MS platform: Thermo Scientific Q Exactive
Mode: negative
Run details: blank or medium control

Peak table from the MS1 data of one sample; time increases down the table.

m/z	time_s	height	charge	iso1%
290.894	822	3.3e4	-	-
178.903	822	3.0e4	-	-
244.875	822	2.6e4	-	-
198.932	822	2.6e4	-	-
97.931	822	2.1e4	-	-
79.003	822	2.1e4	-	-
159.939	822	2.1e4	-	-
274.880	822	2.1e4	-	-
132.923	823	1.2e5	-	-
192.911	823	9.5e4	-	-
201.906	823	9.1e4	-	-
196.903	823	7.9e4	-	-
116.888	823	6.1e4	-	-
426.022	823	5.3e4	-	-
174.934	823	4.4e4	-	-
100.926	823	3.4e4	-	-
667.064	823	3.1e4	-	-
132.900	823	2.5e4	-	-
116.973	823	2.5e4	-	-
662.102	823	2.4e4	-	-
611.144	825	4.3e4	-	-
91.030	825	3.2e4	-	-
146.909	827	3.0e4	-	-
273.002	827	2.1e4	-	-
121.039	829	7.6e4	-	-
124.004	829	2.8e4	-	-
132.030	829	2.8e4	-	-
154.947	830	1.0e5	-	-
259.022	830	8.7e4	-	-
106.025	830	3.2e4	-	-
111.947	832	2.2e4	-	-
208.083	832	2.1e4	-	-
79.957	833	2.4e4	-	-
163.040	833	2.1e4	-	-
505.988	840	9.3e4	-	-
106.025	840	4.1e4	-	-
119.077	842	6.4e4	-	-
178.072	844	3.6e4	-	-
96.939	845	2.8e4	-	-
141.072	847	6.3e4	-	-
118.994	847	5.8e4	-	-
94.951	847	5.5e4	-	-
154.941	847	4.0e4	-	-
155.065	847	3.4e4	-	-
285.932	847	3.1e4	-	-
147.012	849	8.5e4	-	-
95.011	849	6.3e4	-	-
119.077	849	5.9e4	-	-
211.001	849	3.1e4	-	-
147.023	849	3.0e4	-	-
104.035	851	2.8e4	-	-
118.993	854	7.1e4	-	-
138.988	854	2.3e4	-	-
94.951	856	6.7e4	-	-
154.947	859	1.3e5	-	-
221.030	861	2.9e4	-	-
364.960	864	2.8e4	-	-
168.043	864	2.7e4	-	-
281.150	864	2.4e4	-	-
147.022	866	2.5e4	-	-
148.952	869	2.2e4	-	-
141.071	871	9.0e4	-	-
95.010	871	7.2e4	-	-
119.076	871	6.1e4	-	-
155.063	871	5.1e4	-	-
97.000	871	3.4e4	-	-
147.023	871	2.5e4	-	-
117.004	873	6.0e4	-	-
154.947	874	1.4e5	-	-
242.080	874	7.4e4	-	-
254.961	874	3.9e4	-	-
124.004	874	2.3e4	-	-
91.030	876	4.8e4	-	-
140.963	878	8.4e4	-	-
94.951	878	7.1e4	-	-
154.939	878	5.2e4	-	-
105.954	878	3.1e4	-	-
146.909	878	2.7e4	-	-
144.045	883	2.9e4	-	-
117.004	886	5.6e4	-	-
124.004	892	2.3e4	-	-
197.049	893	8.4e4	-	-
282.958	893	6.6e4	-	-
91.030	893	3.8e4	-	-
202.999	897	2.4e4	-	-
356.904	897	2.2e4	-	-
140.963	899	8.2e4	-	-
118.993	899	6.2e4	-	-
154.939	899	5.1e4	-	-
96.939	899	3.6e4	-	-
120.057	901	3.0e4	-	-
130.095	901	2.5e4	-	-
95.011	902	4.8e4	-	-
124.004	902	2.3e4	-	-
97.001	902	2.3e4	-	-
159.009	903	4.3e4	-	-
141.071	903	7.9e4	-	-
119.077	903	5.6e4	-	-
176.984	904	1.6e5	-	-
136.051	904	2.2e4	-	-
141.070	904	8.1e4	-	-
188.033	905	2.2e4	-	-
276.931	905	2.6e4	-	-
124.004	905	2.3e4	-	-
201.020	906	3.9e4	-	-
306.919	906	2.7e4	-	-
107.044	907	3.0e4	-	-
132.057	907	5.6e4	-	-
263.950	907	3.9e4	-	-
327.057	907	2.3e4	-	-
205.160	908	3.2e4	-	-
81.046	908	2.6e4	-	-
134.973	909	8.8e4	-	-
240.947	910	5.0e4	-	-
124.004	910	2.8e4	-	-
224.916	911	8.4e4	-	-
117.004	912	6.1e4	-	-
105.955	913	2.9e4	-	-
118.994	914	5.1e4	-	-
154.941	914	4.5e4	-	-
281.906	915	2.7e4	-	-
124.004	915	2.3e4	-	-
94.952	915	6.8e4	-	-
140.965	915	6.8e4	-	-
96.940	915	3.0e4	-	-
106.025	915	2.6e4	-	-
139.023	915	2.3e4	-	-
91.030	916	4.1e4	-	-
155.065	916	4.8e4	-	-
173.957	917	6.3e4	-	-
300.904	917	2.2e4	-	-
219.175	917	2.9e4	-	-
196.994	918	1.3e5	-	-
200.023	918	5.9e4	-	-
118.993	918	5.9e4	-	-
264.908	919	3.3e4	-	-
121.014	919	7.9e4	-	-
91.030	919	4.5e4	-	-
174.955	920	4.8e4	-	-
140.963	920	7.9e4	-	-
124.004	920	2.1e4	-	-
91.030	920	4.2e4	-	-
194.940	921	3.4e4	-	-
130.041	921	2.3e4	-	-
253.217	921	2.2e4	-	-
100.040	922	2.3e4	-	-
243.921	922	3.6e4	-	-
232.979	922	8.5e4	-	-
147.023	923	2.2e4	-	-
145.971	925	1.6e5	-	-
184.032	925	1.1e5	-	-
117.004	926	5.5e4	-	-
188.966	926	2.4e4	-	-
155.065	926	4.6e4	-	-
91.030	926	3.4e4	-	-
97.001	926	3.3e4	-	-
106.025	926	2.8e4	-	-
140.965	926	6.2e4	-	-
94.952	926	6.1e4	-	-
118.994	926	4.7e4	-	-
154.941	926	4.1e4	-	-
105.955	926	2.3e4	-	-
124.984	927	1.7e5	-	-
119.077	928	6.0e4	-	-
141.071	928	7.5e4	-	-
95.010	928	7.2e4	-	-
94.951	930	7.0e4	-	-
118.993	930	5.6e4	-	-
96.939	930	3.6e4	-	-
203.929	930	4.2e4	-	-
91.030	930	3.5e4	-	-
155.064	932	4.7e4	-	-
97.000	932	3.7e4	-	-
154.947	932	1.5e5	-	-
141.071	932	7.3e4	-	-
95.010	932	7.0e4	-	-
119.077	932	5.7e4	-	-
106.025	932	3.1e4	-	-
154.941	933	4.8e4	-	-
96.939	933	3.6e4	-	-
140.964	934	6.5e4	-	-
94.951	934	6.2e4	-	-
118.994	934	5.0e4	-	-
161.894	934	2.3e4	-	-
232.924	935	5.2e4	-	-
244.961	935	2.1e4	-	-
141.071	935	7.4e4	-	-
155.064	935	4.6e4	-	-
91.030	935	3.0e4	-	-
77.969	937	2.3e4	-	-
105.955	937	2.7e4	-	-
95.010	937	6.8e4	-	-
96.940	938	3.6e4	-	-
258.903	938	2.4e4	-	-
158.944	939	5.1e4	-	-
222.098	939	2.2e4	-	-
157.976	941	8.4e4	-	-
320.047	942	5.5e4	-	-
119.077	942	6.0e4	-	-
278.999	942	2.7e4	-	-
